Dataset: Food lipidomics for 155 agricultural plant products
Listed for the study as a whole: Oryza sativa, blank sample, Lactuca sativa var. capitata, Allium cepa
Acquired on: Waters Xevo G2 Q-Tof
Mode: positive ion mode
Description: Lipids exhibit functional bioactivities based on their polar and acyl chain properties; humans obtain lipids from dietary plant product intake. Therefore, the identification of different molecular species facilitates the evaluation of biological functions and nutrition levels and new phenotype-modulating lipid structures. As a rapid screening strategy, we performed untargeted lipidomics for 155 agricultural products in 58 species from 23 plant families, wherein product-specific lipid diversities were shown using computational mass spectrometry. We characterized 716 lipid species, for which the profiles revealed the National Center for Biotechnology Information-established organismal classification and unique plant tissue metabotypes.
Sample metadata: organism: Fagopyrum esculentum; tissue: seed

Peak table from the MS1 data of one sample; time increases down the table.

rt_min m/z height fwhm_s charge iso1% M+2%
2.31 304.177 6.8e2 5 - - -
2.31 295.190 6.4e2 5 - - -
2.31 313.271 6.8e2 3 - - -
2.32 274.165 9.1e2 7 - - -
2.32 386.317 7.9e2 4 - - -
2.32 255.124 7.3e2 8 - - -
2.32 244.155 7.3e2 4 - - -
2.32 271.158 6.7e2 6 - - -
2.32 272.149 6.4e2 11 - - -
2.32 256.257 6.3e2 5 - - -
2.33 301.290 1.8e3 5 - - -
2.33 197.120 9.6e2 7 - - -
2.33 394.239 9.6e2 4 - - -
2.33 165.093 9.2e2 6 - - -
2.35 352.323 1.8e3 5 - - -
2.35 361.293 1.7e3 7 - - -
2.35 139.050 1.0e3 15 - - -
2.35 237.146 8.9e2 6 - - -
2.35 211.097 8.7e2 5 - - -
2.35 119.091 7.9e2 5 - - -
2.35 374.318 7.5e2 4 - - -
2.37 209.121 6.5e2 5 - - -
2.37 276.145 6.3e2 11 - - -
2.39 311.296 9.6e2 15 - - -
2.39 580.393 1.0e3 4 - - -
2.39 243.124 7.4e2 19 - - -
2.39 213.117 1.1e3 5 - - -
2.39 676.451 9.9e2 5 1 39 -
2.39 225.188 7.9e2 3 - - -
2.39 137.097 7.8e2 8 - - -
2.40 439.358 9.5e2 3 - - -
2.40 181.091 6.7e2 3 - - -
2.40 205.089 1.1e3 5 - - -
2.40 239.164 9.4e2 2 - - -
2.40 269.174 8.0e2 11 - - -
2.40 169.128 7.7e2 1 - - -
2.40 130.160 7.4e2 2 - - -
2.40 405.260 6.2e2 8 - - -
2.41 283.263 9.9e2 13 - - -
2.41 384.295 7.8e2 1 - - -
2.41 187.095 7.5e2 11 - - -
2.41 190.959 1.8e3 26 - - -
2.41 195.123 8.7e2 6 - - -
2.41 245.142 6.2e2 7 - - -
2.41 127.113 6.0e2 8 - - -
2.42 354.331 6.8e2 2 - - -
2.42 182.193 6.7e2 2 - - -
2.42 389.268 6.1e2 2 - - -
2.42 415.336 1.1e3 3 - - -
2.42 209.119 1.1e3 24 - - -
2.42 318.186 9.3e2 3 - - -
2.42 269.136 9.2e2 13 - - -
2.42 151.100 6.5e2 3 - - -
2.42 243.159 6.0e2 3 - - -
2.42 260.147 1.3e3 2 - - -
2.42 243.123 1.3e3 1 - - -
2.42 244.154 1.0e3 6 - - -
2.42 392.312 1.0e3 3 - - -
2.42 215.127 8.5e2 2 - - -
2.42 171.143 8.1e2 5 - - -
2.44 533.363 1.9e3 3 - - -
2.44 255.157 1.6e3 7 - - -
2.44 223.131 7.7e2 4 - - -
2.44 234.134 6.2e2 6 - - -
2.44 267.146 1.1e3 4 - - -
2.44 185.118 1.1e3 11 - - -
2.44 313.237 8.3e2 4 - - -
2.44 211.102 8.1e2 2 - - -
2.44 109.065 6.1e2 4 - - -
2.45 213.117 1.3e3 3 - - -
2.45 171.103 1.1e3 22 - - -
2.45 269.180 9.8e2 3 - - -
2.45 193.123 8.0e2 3 - - -
2.45 385.133 7.6e2 5 - - -
2.45 325.313 6.4e2 1 - - -
2.45 253.184 6.0e2 6 - - -
2.45 391.278 1.4e3 6 - - -
2.45 385.125 1.3e3 3 1 33 -
2.45 201.112 9.2e2 2 - - -
2.45 253.144 9.1e2 9 - - -
2.45 267.125 8.1e2 1 - - -
2.45 199.099 7.7e2 8 - - -
2.45 227.200 7.4e2 7 - - -
2.45 567.379 6.2e2 6 - - -
2.46 246.171 9.5e2 11 - - -
2.46 185.083 7.3e2 2 - - -
2.47 229.145 1.2e3 31 - - -
2.47 318.192 7.7e2 6 - - -
2.47 281.245 6.7e2 6 - - -
2.47 304.176 6.4e2 6 - - -
2.48 348.290 1.7e3 3 - - -
2.48 391.285 1.4e3 26 - - -
2.48 205.087 1.3e3 15 - - -
2.48 311.293 9.4e2 5 - - -
2.48 211.094 8.1e2 3 - - -
2.49 144.987 1.2e3 2 - - -
2.49 437.348 7.4e2 3 - - -
2.49 163.133 6.3e2 6 - - -
2.49 171.155 7.0e2 4 - - -
2.50 211.099 9.7e2 2 - - -
2.50 267.162 7.5e2 5 - - -
2.51 169.120 6.0e2 5 - - -
2.51 167.107 1.3e3 18 - - -
2.51 157.087 1.2e3 8 - - -
2.51 197.118 1.1e3 9 - - -
2.51 262.164 7.4e2 10 - - -
2.51 195.143 7.2e2 5 - - -
2.51 256.159 7.1e2 4 - - -
2.52 213.152 8.1e2 3 - - -
2.52 551.376 7.0e2 3 - - -
2.52 245.134 6.5e2 3 - - -
2.52 258.130 6.0e2 3 - - -
2.52 195.139 7.4e2 2 - - -
2.53 271.275 1.8e3 5 - - -
2.53 255.163 1.0e3 3 - - -
2.53 115.076 7.4e2 8 - - -
2.53 239.129 7.0e2 2 - - -
2.53 171.103 1.0e3 11 - - -
2.53 280.160 1.0e3 1 - - -
2.53 269.139 9.4e2 2 - - -
2.53 185.086 6.1e2 3 - - -
2.53 179.104 5.9e2 2 - - -
2.53 353.341 1.8e3 15 - - -
2.53 183.104 1.8e3 2 - - -
2.53 251.187 1.4e3 5 - - -
2.53 183.140 9.2e2 2 - - -
2.53 302.201 8.3e2 2 - - -
2.53 225.147 6.9e2 3 - - -
2.53 244.154 6.7e2 2 - - -
2.53 251.159 6.5e2 2 - - -
2.53 251.132 6.1e2 3 - - -
2.54 146.982 8.5e2 4 - - -
2.54 137.095 6.3e2 2 - - -
2.54 269.249 1.2e3 20 - - -
2.54 274.165 7.9e2 8 - - -
2.54 241.144 7.6e2 17 - - -
2.54 121.121 6.4e2 2 - - -
2.54 285.165 6.4e2 2 - - -
2.55 285.173 1.3e3 2 - - -
2.55 241.107 6.5e2 7 - - -
2.55 309.279 6.0e2 5 - - -
2.55 227.207 1.1e3 2 - - -
2.55 171.149 9.3e2 2 - - -
2.55 201.112 8.7e2 3 - - -
2.55 165.092 6.4e2 7 - - -
2.56 369.238 1.6e3 4 - - -
2.56 260.150 1.2e3 9 - - -
2.56 262.173 1.0e3 3 - - -
2.56 348.310 1.5e3 2 1 32 -
2.56 458.313 1.3e3 2 - - -
2.56 213.112 1.1e3 9 - - -
2.56 115.073 6.2e2 3 - - -
2.56 414.322 6.1e2 2 - - -
2.57 683.541 1.9e3 3 - - -
2.57 458.321 1.5e3 3 - - -
2.57 134.115 7.6e2 2 - - -
2.57 193.145 7.3e2 4 - - -
2.57 458.337 7.0e2 3 - - -
2.57 137.099 6.2e2 5 - - -
2.57 299.263 6.1e2 3 - - -
2.57 667.568 5.9e2 2 - - -
2.57 332.287 1.2e3 2 - - -
2.57 418.332 1.1e3 3 - - -
2.57 228.129 8.8e2 3 - - -
2.57 179.108 8.4e2 8 - - -
2.57 271.186 7.6e2 3 - - -
2.57 355.341 1.2e3 3 - - -
2.57 318.189 6.1e2 5 - - -
2.57 302.191 6.1e2 2 - - -
2.58 674.463 1.1e3 2 - - -
2.58 185.081 9.5e2 2 - - -
2.58 239.164 7.8e2 2 - - -
2.58 253.144 9.5e2 6 - - -
2.58 101.059 8.9e2 3 - - -
2.58 111.082 6.9e2 2 - - -
2.59 185.118 1.0e3 5 - - -
2.59 138.094 6.7e2 1 - - -
2.59 181.119 6.2e2 2 - - -
2.59 352.322 1.8e3 3 - - -
2.59 597.521 1.5e3 3 - - -
2.59 229.143 1.0e3 3 - - -
2.59 156.078 6.5e2 2 - - -
2.60 600.424 1.1e3 2 - - -
2.60 179.104 7.8e2 3 - - -
2.60 113.058 6.6e2 2 - - -
2.60 157.087 1.2e3 18 - - -
2.60 619.507 1.1e3 2 - - -
2.60 594.424 9.2e2 2 - - -
2.60 245.138 8.9e2 2 - - -
2.60 246.133 8.0e2 2 - - -
2.60 368.312 7.8e2 2 - - -
2.60 225.153 7.0e2 2 - - -
2.60 295.191 5.9e2 2 - - -
2.61 288.180 1.1e3 1 - - -
2.61 255.124 7.7e2 4 - - -
2.61 237.150 6.6e2 5 - - -
2.61 293.173 6.0e2 6 - - -
2.61 255.162 1.2e3 3 - - -
2.61 267.149 8.8e2 2 - - -
2.61 151.096 8.7e2 5 - - -
